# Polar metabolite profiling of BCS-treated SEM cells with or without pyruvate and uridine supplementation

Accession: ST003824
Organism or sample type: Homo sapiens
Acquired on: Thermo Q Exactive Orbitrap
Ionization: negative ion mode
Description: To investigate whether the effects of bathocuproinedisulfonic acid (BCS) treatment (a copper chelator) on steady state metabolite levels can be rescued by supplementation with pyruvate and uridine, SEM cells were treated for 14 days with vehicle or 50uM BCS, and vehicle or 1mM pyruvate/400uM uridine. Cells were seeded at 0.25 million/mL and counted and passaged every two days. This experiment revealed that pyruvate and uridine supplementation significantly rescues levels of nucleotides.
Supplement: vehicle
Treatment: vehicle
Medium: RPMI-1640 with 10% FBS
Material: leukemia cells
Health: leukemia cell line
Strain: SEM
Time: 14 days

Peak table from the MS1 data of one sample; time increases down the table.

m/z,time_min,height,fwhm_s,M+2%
183.103,11.81,5.8e4,23,-
298.917,11.83,2.3e5,6,-
220.939,11.83,1.0e6,8,4
257.981,11.83,3.7e5,3,-
200.965,11.83,3.1e5,12,-
89.991,11.83,2.6e5,11,-
110.970,11.83,2.5e5,12,-
281.015,11.83,1.8e5,19,-
90.992,11.83,1.0e5,12,-
88.985,11.83,9.2e4,9,-
88.991,11.83,9.2e4,8,-
132.995,11.83,8.3e4,9,-
201.040,11.83,7.0e4,12,-
269.248,11.83,6.5e4,14,-
215.056,11.83,6.3e4,17,-
187.061,11.83,6.2e4,41,-
186.965,11.83,6.0e4,9,-
617.956,11.83,5.7e4,12,-
287.953,11.85,3.1e5,10,-
290.947,11.85,1.5e5,9,12
312.943,11.85,1.1e5,10,-
288.949,11.86,1.3e6,10,-
210.972,11.86,8.2e5,11,-
270.939,11.86,2.5e5,12,-
366.927,11.86,2.2e5,12,-
148.955,11.86,2.2e5,9,-
209.976,11.86,2.0e5,11,-
116.983,11.86,1.6e5,23,-
269.942,11.86,7.8e4,10,-
166.975,11.86,7.3e4,14,-
153.990,11.86,7.1e4,9,-
202.941,11.86,6.6e4,11,-
116.080,11.86,6.3e4,25,-
289.949,11.88,1.4e5,11,-
365.931,11.88,6.2e4,12,-
611.148,11.89,2.1e5,12,10
286.919,11.89,2.0e5,152,-
197.974,11.89,1.1e5,6,-
175.033,11.89,9.8e4,21,-
198.954,11.89,8.6e4,18,-
175.017,11.89,8.5e4,9,-
614.151,11.89,8.4e4,10,29
348.917,11.89,7.3e4,12,-
278.998,11.89,6.0e4,16,-
588.076,11.91,1.9e5,10,-
197.913,11.91,1.2e5,29,-
617.155,11.91,1.1e5,9,-
309.964,11.91,6.5e4,6,-
96.960,11.94,4.2e5,6,-
452.082,11.94,1.1e5,9,-
197.999,11.94,8.2e4,9,-
144.111,11.94,7.8e4,121,-
204.999,11.96,2.4e5,17,-
154.003,11.96,1.0e5,12,-
408.046,11.98,3.9e5,13,-
197.973,11.99,1.5e5,9,-
118.942,11.99,1.5e5,14,-
198.059,11.99,1.4e5,14,-
237.124,11.99,1.3e5,75,-
391.032,12.01,7.8e5,14,-
124.016,12.01,7.1e5,5,-
115.076,12.01,6.7e5,32,-
121.029,12.01,6.3e5,11,-
138.971,12.01,2.6e5,9,-
216.909,12.01,2.3e5,11,-
390.036,12.01,2.3e5,13,-
247.057,12.01,6.6e4,8,-
398.967,12.01,6.4e4,15,-
492.931,12.03,2.6e5,5,-
272.041,12.03,1.2e5,9,-
123.009,12.04,6.4e5,6,-
194.928,12.04,5.3e5,8,-
142.014,12.04,2.0e5,15,-
272.992,12.04,1.7e5,7,-
427.053,12.04,1.6e5,10,-
174.937,12.04,9.3e4,8,-
425.038,12.04,9.0e4,4,-
153.990,12.04,9.0e4,11,-
252.915,12.04,8.0e4,6,-
163.113,12.04,7.8e4,58,-
98.956,12.04,7.8e4,9,-
78.959,12.04,7.8e4,25,-
261.073,12.04,7.2e4,13,-
112.999,12.04,6.5e4,48,-
411.048,12.04,6.3e4,12,-
106.996,12.06,8.6e5,20,-
186.004,12.06,4.9e5,14,-
463.003,12.06,2.6e5,8,-
199.007,12.06,1.4e5,37,-
392.903,12.06,7.6e4,11,-
288.987,12.06,6.2e4,6,-
135.971,12.06,6.0e4,17,-
602.908,12.08,1.4e5,12,-
504.929,12.09,9.3e5,14,17
251.961,12.09,4.4e5,13,-
257.981,12.09,1.7e5,4,-
129.030,12.09,1.0e5,149,-
366.040,12.09,8.2e4,13,-
133.087,12.09,6.0e4,60,-
442.017,12.11,3.4e5,14,-
123.009,12.12,7.5e5,8,-
115.076,12.12,7.5e5,55,-
125.024,12.12,7.5e5,12,-
402.995,12.12,2.7e5,15,-
397.966,12.12,1.5e5,12,-
319.989,12.12,1.2e5,9,-
414.971,12.12,1.1e5,29,-
78.959,12.12,8.3e4,14,-
493.945,12.12,6.6e4,9,-
252.960,12.12,6.2e4,13,-
564.952,12.12,6.1e4,12,-
293.051,12.14,7.7e4,16,-
380.051,12.14,6.1e4,12,-
365.036,12.14,5.9e5,12,-
108.004,12.14,3.5e5,28,-
87.009,12.14,2.9e5,8,-
363.037,12.14,2.2e5,13,-
526.912,12.14,8.2e4,13,-
362.040,12.14,5.9e4,11,-
351.057,12.16,1.7e5,11,-
151.994,12.17,3.8e5,58,-
98.967,12.17,1.2e5,20,-
375.038,12.17,7.5e4,13,-
372.971,12.19,3.9e5,13,-
112.988,12.19,2.5e5,8,-
290.967,12.19,2.0e5,11,-
371.974,12.19,1.3e5,6,-
450.948,12.19,7.6e4,11,-
249.170,12.19,6.4e4,23,-
200.174,12.19,6.0e4,8,-
170.995,12.19,5.9e4,6,-
174.012,12.19,5.8e4,8,-
415.955,12.21,3.0e5,15,-
294.993,12.22,3.6e5,12,-
437.924,12.22,1.1e5,10,-
100.985,12.22,8.8e4,70,-
373.972,12.22,7.1e4,10,-
293.997,12.22,6.3e4,10,-
207.015,12.24,3.0e5,12,-
153.989,12.24,2.2e5,18,-
163.025,12.24,2.0e5,15,-
212.989,12.24,1.9e5,12,-
111.020,12.24,1.2e5,20,-
150.002,12.24,1.2e5,75,-
191.029,12.24,1.1e5,8,-
703.927,12.24,7.7e4,6,-
338.989,12.27,3.5e5,18,-
197.907,12.27,1.5e5,6,-
224.028,12.27,5.7e4,5,-
245.039,12.29,6.4e4,6,-
198.014,12.29,1.5e5,9,-
235.942,12.29,1.2e5,8,-
259.961,12.29,9.5e4,11,-
317.936,12.29,8.6e4,5,-
118.041,12.29,7.7e4,8,-
321.046,12.29,6.3e4,5,-
633.923,12.29,6.1e4,8,-
360.971,12.29,6.0e4,6,-
219.968,12.32,5.2e5,24,-
168.984,12.32,4.6e5,15,-
460.900,12.32,2.1e5,3,-
154.047,12.32,1.8e5,17,-
154.005,12.32,1.8e5,6,-
109.007,12.32,1.7e5,17,-
396.001,12.32,1.0e5,18,-
234.158,12.32,9.7e4,5,-
434.935,12.32,8.6e4,13,-
294.179,12.32,8.5e4,5,-
537.854,12.32,7.1e4,5,-
418.962,12.35,9.5e5,12,-
458.902,12.35,3.0e5,23,-
125.007,12.35,1.8e5,14,-
235.170,12.35,1.4e5,10,-
109.999,12.35,1.3e5,14,-
411.996,12.35,1.3e5,9,-
94.996,12.35,1.2e5,6,-
277.056,12.35,1.1e5,6,-
250.144,12.35,9.6e4,5,-
640.944,12.35,8.2e4,5,-
430.006,12.35,8.1e4,5,-
410.046,12.35,7.3e4,14,-
253.944,12.35,7.1e4,5,-
604.070,12.37,1.7e5,11,5
110.991,12.37,1.2e6,17,-
154.003,12.37,5.9e5,17,-
135.986,12.37,5.4e5,17,-
124.994,12.37,4.8e5,14,-
154.002,12.37,4.3e5,17,-
107.991,12.37,3.4e5,15,-
167.989,12.37,2.5e5,15,-
284.267,12.37,1.9e5,179,-
402.011,12.37,1.3e5,5,-
227.021,12.37,1.1e5,5,-
224.028,12.37,8.9e4,5,-
257.981,12.37,8.7e4,5,-
540.854,12.37,7.5e4,5,-
197.913,12.40,1.2e6,17,-
136.994,12.40,8.3e5,15,-
198.064,12.40,5.4e5,15,-
138.986,12.40,4.9e5,15,-
